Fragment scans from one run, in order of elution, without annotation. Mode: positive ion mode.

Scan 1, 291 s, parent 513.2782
strong (>30%): 513.275
medium (5-30%): 215.126 511.176
weak (<5%): 349.189

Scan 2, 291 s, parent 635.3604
strong (>30%): 635.361
medium (5-30%): 199.132 633.398
weak (<5%): 89.058 121.072 137.130 160.078 168.172 185.117 200.134 215.124 284.162 302.191 448.223 584.349 602.364 632.366

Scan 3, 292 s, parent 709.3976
strong (>30%): 709.398
weak (<5%): 81.031 149.094 229.139 230.145 356.278 706.436 707.368

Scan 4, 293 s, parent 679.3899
strong (>30%): 679.388
medium (5-30%): 199.132 215.126
weak (<5%): 200.133 259.148 261.185 508.287 616.907 676.396 677.394

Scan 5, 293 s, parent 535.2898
strong (>30%): 149.022 535.292
medium (5-30%): 121.074 137.130 166.047 178.048 199.132 208.167 215.127 259.150 302.173 355.200 373.214
weak (<5%): 135.114 221.043 238.070 319.200 374.196

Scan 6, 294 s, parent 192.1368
strong (>30%): 91.053 119.048
medium (5-30%): 109.063 120.053 192.137
weak (<5%): 65.038 92.057 107.049 135.042

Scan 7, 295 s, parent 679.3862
strong (>30%): 679.387
medium (5-30%): 199.131 489.201
weak (<5%): 131.083 149.022 185.115 490.208 505.161 527.141 677.371

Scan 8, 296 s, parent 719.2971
strong (>30%): 199.131 449.208 467.216 486.191 489.199
medium (5-30%): 133.081 137.131 149.022 160.077 166.049 178.052 302.173 468.221 486.698 505.164 523.180 541.183 585.097

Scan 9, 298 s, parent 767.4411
strong (>30%): 767.440
medium (5-30%): 199.130
weak (<5%): 121.074 131.069 131.084 133.086 177.090 177.110 200.134 215.127 225.151 289.167 764.439 765.443

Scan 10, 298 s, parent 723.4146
strong (>30%): 199.131 723.415
medium (5-30%): 179.105 200.136 263.166
weak (<5%): 185.118 369.885

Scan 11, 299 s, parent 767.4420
strong (>30%): 767.441
medium (5-30%): 199.131
weak (<5%): 133.084 161.093 185.119 765.435

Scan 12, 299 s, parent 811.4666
strong (>30%): 811.467
medium (5-30%): 199.131
weak (<5%): 89.060 133.084 215.125 259.155 808.466 809.457

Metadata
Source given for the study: Marine Sediment
Instrument: impact
Study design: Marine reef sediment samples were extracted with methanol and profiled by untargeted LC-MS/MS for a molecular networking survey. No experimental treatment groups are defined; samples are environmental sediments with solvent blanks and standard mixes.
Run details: extract: 50% methanol; material: marine reef sediment; method: C18 RP-UHPLC, positive mode, Bruker maXis Impact
Title: SEED Sediment Samples Dec 2018
